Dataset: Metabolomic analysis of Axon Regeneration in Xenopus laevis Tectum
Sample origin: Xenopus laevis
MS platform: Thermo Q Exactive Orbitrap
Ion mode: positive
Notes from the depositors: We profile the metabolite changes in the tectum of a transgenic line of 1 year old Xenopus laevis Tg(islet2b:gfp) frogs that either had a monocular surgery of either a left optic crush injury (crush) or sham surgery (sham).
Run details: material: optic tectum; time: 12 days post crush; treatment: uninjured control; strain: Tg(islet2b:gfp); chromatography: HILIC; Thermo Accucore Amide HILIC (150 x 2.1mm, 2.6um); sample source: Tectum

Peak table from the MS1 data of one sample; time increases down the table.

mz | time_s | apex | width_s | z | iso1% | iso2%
228.2317 | 881 | 4.7e4 | 7 | - | - | -
294.2785 | 881 | 4.7e4 | 4 | - | - | -
214.2161 | 881 | 4.6e4 | 5 | - | - | -
340.3202 | 881 | 4.6e4 | 4 | - | - | -
328.3203 | 881 | 4.5e4 | 7 | - | - | -
172.1328 | 881 | 4.5e4 | 4 | - | - | -
425.2862 | 881 | 4.4e4 | 4 | - | - | -
148.9931 | 881 | 4.4e4 | 6 | - | - | -
320.2940 | 881 | 4.4e4 | 6 | - | - | -
375.1612 | 881 | 4.4e4 | 4 | - | - | -
569.3130 | 881 | 4.4e4 | 5 | - | - | -
363.1405 | 881 | 4.3e4 | 7 | - | - | -
344.2939 | 881 | 4.3e4 | 7 | - | - | -
333.1511 | 881 | 4.3e4 | 6 | - | - | -
158.1173 | 881 | 4.3e4 | 4 | - | - | -
451.1929 | 881 | 4.3e4 | 4 | - | - | -
272.2941 | 881 | 4.3e4 | 4 | - | - | -
208.1328 | 881 | 4.1e4 | 5 | - | - | -
164.1431 | 881 | 4.0e4 | 4 | - | - | -
165.1383 | 881 | 3.9e4 | 4 | - | - | -
713.4430 | 881 | 3.9e4 | 5 | - | - | -
437.1773 | 881 | 3.8e4 | 7 | - | - | -
157.1697 | 881 | 3.8e4 | 4 | - | - | -
178.1223 | 881 | 3.8e4 | 4 | - | - | -
239.1484 | 881 | 3.8e4 | 4 | - | - | -
472.3621 | 881 | 3.8e4 | 4 | - | - | -
773.4432 | 881 | 3.8e4 | 4 | 1 | 48 | -
368.3513 | 881 | 3.8e4 | 5 | - | - | -
405.2602 | 881 | 3.7e4 | 5 | - | - | -
372.2583 | 881 | 3.7e4 | 4 | - | - | -
114.0663 | 881 | 3.6e4 | 4 | - | - | -
183.1490 | 881 | 3.6e4 | 7 | - | - | -
278.2319 | 881 | 3.6e4 | 4 | - | - | -
128.1433 | 881 | 3.6e4 | 4 | - | - | -
152.0816 | 881 | 3.6e4 | 6 | - | - | -
380.2127 | 881 | 3.5e4 | 4 | - | - | -
183.1620 | 881 | 3.5e4 | 4 | - | - | -
405.0523 | 881 | 3.5e4 | 5 | - | - | -
564.3575 | 881 | 3.5e4 | 4 | - | - | -
380.1766 | 881 | 3.4e4 | 5 | - | - | -
495.2191 | 881 | 3.4e4 | 6 | - | - | -
200.2005 | 881 | 3.4e4 | 4 | - | - | -
350.1658 | 881 | 3.3e4 | 4 | - | - | -
516.3880 | 881 | 3.3e4 | 4 | - | - | -
126.1106 | 881 | 3.3e4 | 5 | - | - | -
104.1049 | 886 | 6.0e4 | 6 | - | - | -
97.0762 | 886 | 5.1e4 | 5 | - | - | -
332.3302 | 888 | 5.2e5 | 4 | 1 | 25 | -
83.0608 | 888 | 4.6e5 | 4 | - | - | -
79.9902 | 888 | 4.5e5 | 4 | - | - | -
111.0917 | 888 | 4.3e5 | 7 | - | - | -
146.1172 | 888 | 4.1e5 | 6 | - | - | -
102.1279 | 888 | 3.9e5 | 5 | 1 | 7 | 10
298.3096 | 888 | 3.5e5 | 4 | 1 | 23 | -
282.3147 | 888 | 2.7e5 | 4 | 1 | 22 | -
273.1664 | 888 | 2.6e5 | 8 | - | - | -
132.1017 | 888 | 2.3e5 | 4 | - | - | -
118.1226 | 888 | 2.2e5 | 4 | 1 | 6 | -
304.2990 | 888 | 2.0e5 | 4 | 1 | 25 | -
95.0607 | 888 | 1.7e5 | 4 | - | - | -
305.1562 | 888 | 1.7e5 | 4 | 1 | 12 | -
409.1823 | 888 | 1.6e5 | 4 | 1 | 14 | -
256.2991 | 888 | 1.6e5 | 4 | 1 | 15 | -
263.0882 | 888 | 1.6e5 | 5 | 1 | 18 | -
300.3252 | 888 | 1.5e5 | 4 | - | - | -
360.3613 | 888 | 1.5e5 | 4 | 1 | 26 | -
261.1301 | 888 | 1.4e5 | 4 | - | - | -
116.1070 | 888 | 1.4e5 | 4 | - | - | -
365.1562 | 888 | 1.4e5 | 4 | 1 | 12 | -
155.1441 | 888 | 1.3e5 | 6 | - | - | -
103.0949 | 888 | 1.3e5 | 4 | 1 | 13 | -
217.1041 | 888 | 1.3e5 | 6 | 1 | 11 | -
353.1442 | 888 | 1.3e5 | 8 | - | - | -
453.2084 | 888 | 1.2e5 | 4 | - | - | -
349.1822 | 888 | 1.2e5 | 4 | 1 | 15 | -
100.1123 | 888 | 1.1e5 | 4 | - | - | -
497.2345 | 888 | 1.1e5 | 4 | - | - | -
393.2083 | 888 | 9.7e4 | 4 | - | - | -
597.3383 | 888 | 9.6e4 | 4 | 1 | 35 | -
541.2607 | 888 | 9.0e4 | 4 | 1 | 14 | -
321.1301 | 888 | 8.2e4 | 4 | - | - | -
296.2940 | 888 | 8.1e4 | 4 | - | - | -
346.3094 | 888 | 7.6e4 | 7 | 1 | 30 | -
81.0452 | 888 | 7.3e4 | 4 | - | - | -
437.2344 | 888 | 7.0e4 | 4 | - | - | -
277.1133 | 888 | 6.7e4 | 5 | - | - | -
342.3356 | 888 | 6.4e4 | 6 | - | - | -
123.0790 | 888 | 6.4e4 | 5 | - | - | -
553.3121 | 888 | 6.0e4 | 4 | 1 | 37 | -
685.3905 | 888 | 5.9e4 | 4 | 1 | 42 | -
537.3383 | 888 | 5.8e4 | 6 | - | - | -
353.1847 | 888 | 5.6e4 | 8 | - | - | -
101.1076 | 888 | 5.6e4 | 5 | - | - | -
585.2867 | 888 | 5.6e4 | 4 | - | - | -
641.3643 | 888 | 5.2e4 | 7 | 1 | 53 | -
119.1179 | 888 | 5.1e4 | 7 | - | - | -
277.1041 | 888 | 5.1e4 | 5 | - | - | -
150.1274 | 888 | 4.9e4 | 6 | - | - | -
493.3120 | 888 | 4.7e4 | 8 | - | - | -
94.0654 | 888 | 4.6e4 | 4 | - | - | -
481.2606 | 888 | 4.5e4 | 4 | - | - | -
226.9509 | 888 | 4.5e4 | 4 | - | - | -
114.1278 | 888 | 4.4e4 | 5 | - | - | -
330.3145 | 888 | 4.1e4 | 4 | - | - | -
525.2867 | 888 | 4.1e4 | 5 | 1 | 28 | -
348.3250 | 888 | 4.1e4 | 4 | - | - | -
280.2990 | 888 | 4.1e4 | 4 | - | - | -
312.2887 | 888 | 4.1e4 | 6 | - | - | -
160.1328 | 888 | 4.0e4 | 5 | - | - | -
204.1783 | 888 | 4.0e4 | 6 | - | - | -
581.3643 | 888 | 3.9e4 | 7 | 1 | 45 | -
81.9883 | 888 | 3.9e4 | 4 | - | - | -
629.3126 | 888 | 3.8e4 | 5 | 1 | 39 | -
121.0162 | 888 | 3.7e4 | 5 | - | - | -
314.3044 | 888 | 3.6e4 | 4 | - | - | -
509.2863 | 888 | 3.6e4 | 5 | - | - | -
279.0831 | 888 | 3.6e4 | 4 | - | - | -
108.0809 | 888 | 3.5e4 | 4 | - | - | -
202.1796 | 888 | 3.5e4 | 6 | - | - | -
371.0912 | 888 | 3.4e4 | 4 | - | - | -
673.3390 | 888 | 3.3e4 | 7 | - | - | -
773.4424 | 888 | 3.3e4 | 4 | 1 | 48 | -
122.0964 | 888 | 3.3e4 | 4 | - | - | -
324.1502 | 890 | 1.1e5 | 8 | 1 | 27 | -
118.1227 | 896 | 5.0e5 | 4 | 1 | 5 | -
125.1073 | 896 | 4.8e5 | 4 | 1 | 7 | -
167.1539 | 896 | 4.8e5 | 4 | 1 | 7 | 11
305.1563 | 896 | 4.5e5 | 4 | 1 | 14 | -
103.0950 | 896 | 4.2e5 | 4 | 1 | 6 | -
324.1504 | 896 | 3.9e5 | 4 | 1 | 19 | -
300.3254 | 896 | 3.8e5 | 4 | 1 | 21 | -
263.0883 | 896 | 3.8e5 | 4 | 1 | 20 | -
100.1124 | 896 | 3.7e5 | 4 | - | - | -
360.3615 | 896 | 3.6e5 | 4 | 1 | 24 | -
256.2992 | 896 | 3.6e5 | 4 | 1 | 16 | -
116.1071 | 896 | 3.4e5 | 4 | - | - | -
261.1303 | 896 | 3.4e5 | 4 | 1 | 12 | -
353.1444 | 896 | 3.2e5 | 4 | 1 | 29 | -
365.1564 | 896 | 3.2e5 | 4 | 1 | 12 | -
453.2086 | 896 | 3.2e5 | 4 | - | - | -
217.1042 | 896 | 3.1e5 | 4 | - | - | -
313.1977 | 896 | 2.9e5 | 4 | 1 | 21 | -
409.1824 | 896 | 2.9e5 | 4 | 1 | 23 | -
349.1824 | 896 | 2.6e5 | 4 | 1 | 14 | -
155.1442 | 896 | 2.6e5 | 4 | - | - | -
105.1042 | 896 | 2.6e5 | 4 | - | - | -
139.1227 | 896 | 2.5e5 | 4 | - | - | -
123.0791 | 896 | 2.3e5 | 4 | - | - | -
81.0452 | 896 | 2.3e5 | 4 | - | - | -
497.2347 | 896 | 2.2e5 | 4 | 1 | 22 | -
130.1589 | 896 | 2.2e5 | 4 | 1 | 10 | -
393.2085 | 896 | 2.1e5 | 4 | 1 | 13 | -
346.3096 | 896 | 2.1e5 | 4 | 1 | 23 | -
597.3386 | 896 | 2.0e5 | 4 | 1 | 37 | -
296.2941 | 896 | 2.0e5 | 4 | 1 | 25 | -
342.3358 | 896 | 1.9e5 | 4 | 1 | 26 | -
106.0459 | 896 | 1.8e5 | 4 | - | - | -
321.1302 | 896 | 1.8e5 | 4 | - | - | -
153.1383 | 896 | 1.8e5 | 4 | - | - | -
277.1134 | 896 | 1.8e5 | 4 | - | - | -
641.3648 | 896 | 1.7e5 | 4 | 1 | 39 | -
388.2531 | 896 | 1.7e5 | 4 | - | - | -
541.2610 | 896 | 1.6e5 | 4 | - | - | -
344.2269 | 896 | 1.6e5 | 4 | 1 | 15 | -
532.3830 | 896 | 1.6e5 | 4 | 1 | 35 | -
437.2346 | 896 | 1.6e5 | 4 | - | - | -
106.1114 | 896 | 1.5e5 | 4 | - | - | -
537.3385 | 896 | 1.5e5 | 4 | 1 | 20 | -
685.3909 | 896 | 1.5e5 | 4 | 1 | 33 | -
432.2794 | 896 | 1.4e5 | 4 | 1 | 22 | -
196.2056 | 896 | 1.4e5 | 4 | 1 | 18 | -
553.3127 | 896 | 1.3e5 | 4 | 1 | 51 | -
308.2423 | 896 | 1.3e5 | 4 | 1 | 18 | -
331.2082 | 896 | 1.3e5 | 4 | - | - | -
389.1767 | 896 | 1.3e5 | 4 | - | - | -
119.1179 | 896 | 1.3e5 | 4 | - | - | -
101.1077 | 896 | 1.3e5 | 4 | - | - | -
205.1907 | 896 | 1.3e5 | 4 | - | - | -
141.1383 | 896 | 1.2e5 | 4 | - | - | -
585.2871 | 896 | 1.2e5 | 4 | - | - | -
300.2009 | 896 | 1.2e5 | 4 | 1 | 24 | -
182.1900 | 896 | 1.2e5 | 4 | - | - | -
94.0655 | 896 | 1.2e5 | 4 | - | - | -
312.2889 | 896 | 1.2e5 | 4 | - | - | -
277.1042 | 896 | 1.2e5 | 4 | - | - | -
664.4614 | 896 | 1.1e5 | 4 | 1 | 26 | -
581.3647 | 896 | 1.1e5 | 4 | 1 | 32 | -
493.3122 | 896 | 1.1e5 | 4 | 1 | 41 | -
625.3908 | 896 | 1.1e5 | 4 | - | - | -
476.3055 | 896 | 1.0e5 | 4 | 1 | 18 | -
729.4169 | 896 | 1.0e5 | 4 | 1 | 39 | -
240.1800 | 896 | 1.0e5 | 4 | - | - | -
330.3147 | 896 | 1.0e5 | 4 | - | - | -
348.3252 | 896 | 1.0e5 | 4 | 1 | 26 | -
481.2609 | 896 | 9.9e4 | 4 | - | - | -
108.0810 | 896 | 9.7e4 | 4 | - | - | -
629.3129 | 896 | 9.5e4 | 4 | - | - | -
193.1332 | 896 | 9.5e4 | 4 | - | - | -
336.2735 | 896 | 9.4e4 | 4 | - | - | -
488.3569 | 896 | 9.3e4 | 4 | - | - | -
114.1278 | 896 | 9.2e4 | 4 | - | - | -
318.2913 | 896 | 9.1e4 | 4 | - | - | -
202.1797 | 896 | 9.0e4 | 4 | - | - | -
150.1275 | 896 | 8.8e4 | 4 | - | - | -
280.2992 | 896 | 8.8e4 | 5 | - | - | -
279.0833 | 896 | 8.8e4 | 4 | - | - | -
337.1455 | 896 | 8.7e4 | 4 | - | - | -
255.1560 | 896 | 8.6e4 | 4 | - | - | -
318.2785 | 896 | 8.6e4 | 5 | - | - | -
215.1249 | 896 | 8.5e4 | 4 | - | - | -
708.4876 | 896 | 8.4e4 | 4 | 1 | 38 | -
328.2321 | 896 | 8.2e4 | 4 | - | - | -
212.1488 | 896 | 7.8e4 | 4 | - | - | -
90.0918 | 896 | 7.8e4 | 5 | - | - | -
226.9510 | 896 | 7.6e4 | 4 | - | - | -
314.3046 | 896 | 7.6e4 | 4 | - | - | -
158.1537 | 896 | 7.5e4 | 4 | - | - | -
371.0913 | 896 | 7.5e4 | 4 | - | - | -
509.2864 | 896 | 7.5e4 | 5 | - | - | -
160.1329 | 896 | 7.4e4 | 4 | - | - | -
520.3316 | 896 | 7.4e4 | 4 | - | - | -
296.2424 | 896 | 7.3e4 | 4 | - | - | -
136.1119 | 896 | 7.3e4 | 4 | - | - | -
669.4170 | 896 | 7.3e4 | 4 | - | - | -
302.2835 | 896 | 7.0e4 | 5 | - | - | -
127.1229 | 896 | 6.9e4 | 4 | - | - | -
81.9883 | 896 | 6.9e4 | 5 | - | - | -
449.2863 | 896 | 6.8e4 | 4 | - | - | -
106.0865 | 896 | 6.7e4 | 5 | - | - | -
106.0653 | 896 | 6.7e4 | 5 | - | - | -
74.0719 | 896 | 6.6e4 | 5 | - | - | -
106.1139 | 896 | 6.6e4 | 8 | - | - | -
270.2785 | 896 | 6.6e4 | 4 | - | - | -
525.2869 | 896 | 6.6e4 | 4 | - | - | -
188.1641 | 896 | 6.5e4 | 4 | - | - | -
340.3201 | 896 | 6.4e4 | 4 | - | - | -
148.1329 | 896 | 6.4e4 | 5 | - | - | -
108.0577 | 896 | 6.1e4 | 6 | - | - | -
193.1810 | 896 | 6.1e4 | 5 | - | - | -
773.4429 | 896 | 6.1e4 | 5 | - | - | -
141.1020 | 896 | 6.0e4 | 4 | - | - | -
356.3148 | 896 | 6.0e4 | 4 | - | - | -
387.0862 | 896 | 5.9e4 | 4 | - | - | -
129.1385 | 896 | 5.8e4 | 5 | - | - | -
114.0663 | 896 | 5.7e4 | 4 | - | - | -
472.3621 | 896 | 5.5e4 | 4 | - | - | -
374.3409 | 896 | 5.4e4 | 5 | 1 | 28 | -
116.1435 | 896 | 5.3e4 | 6 | - | - | -
121.0162 | 896 | 5.2e4 | 4 | - | - | -
796.5402 | 896 | 5.2e4 | 4 | - | - | -
375.1614 | 896 | 5.0e4 | 4 | - | - | -
752.5135 | 896 | 5.0e4 | 4 | - | - | -
251.1848 | 896 | 4.8e4 | 5 | - | - | -
254.2835 | 896 | 4.8e4 | 5 | - | - | -
372.2583 | 896 | 4.7e4 | 4 | - | - | -
717.3654 | 896 | 4.7e4 | 8 | - | - | -
144.1381 | 896 | 4.6e4 | 6 | - | - | -
444.3305 | 896 | 4.6e4 | 4 | - | - | -
268.2111 | 896 | 4.5e4 | 4 | - | - | -
564.3575 | 896 | 4.5e4 | 5 | - | - | -
569.3129 | 896 | 4.5e4 | 5 | - | - | -
122.0964 | 896 | 4.4e4 | 4 | - | - | -
221.1855 | 896 | 4.3e4 | 4 | - | - | -
481.2034 | 896 | 4.3e4 | 8 | - | - | -
403.1923 | 896 | 4.3e4 | 4 | - | - | -
242.9249 | 896 | 4.3e4 | 5 | - | - | -
155.1540 | 896 | 4.3e4 | 4 | - | - | -
713.4427 | 896 | 4.3e4 | 5 | - | - | -
183.1620 | 896 | 4.2e4 | 4 | - | - | -
608.3835 | 896 | 4.1e4 | 5 | - | - | -
169.1331 | 896 | 4.0e4 | 5 | - | - | -
272.2941 | 896 | 4.0e4 | 6 | - | - | -
126.1277 | 896 | 4.0e4 | 5 | - | - | -
99.0921 | 896 | 4.0e4 | 7 | - | - | -
407.1669 | 896 | 3.9e4 | 8 | - | - | -
207.2063 | 896 | 3.9e4 | 5 | - | - | -
115.1230 | 896 | 3.8e4 | 4 | - | - | -
303.1408 | 896 | 3.8e4 | 5 | - | - | -
560.4144 | 896 | 3.8e4 | 4 | - | - | -
350.1661 | 896 | 3.8e4 | 6 | - | - | -
169.1697 | 896 | 3.7e4 | 5 | - | - | -
289.1251 | 896 | 3.7e4 | 4 | - | - | -
134.0963 | 896 | 3.7e4 | 4 | - | - | -
186.1848 | 896 | 3.7e4 | 7 | - | - | -
172.1692 | 896 | 3.6e4 | 7 | - | - | -
757.4687 | 896 | 3.5e4 | 8 | - | - | -
109.0762 | 896 | 3.5e4 | 4 | - | - | -
222.1695 | 896 | 3.5e4 | 4 | - | - | -
174.1486 | 896 | 3.5e4 | 6 | - | - | -
135.0148 | 896 | 3.4e4 | 6 | - | - | -
117.1023 | 896 | 3.4e4 | 4 | - | - | -
157.1697 | 896 | 3.4e4 | 4 | - | - | -
320.2939 | 896 | 3.4e4 | 6 | - | - | -
233.0780 | 896 | 3.3e4 | 4 | - | - | -
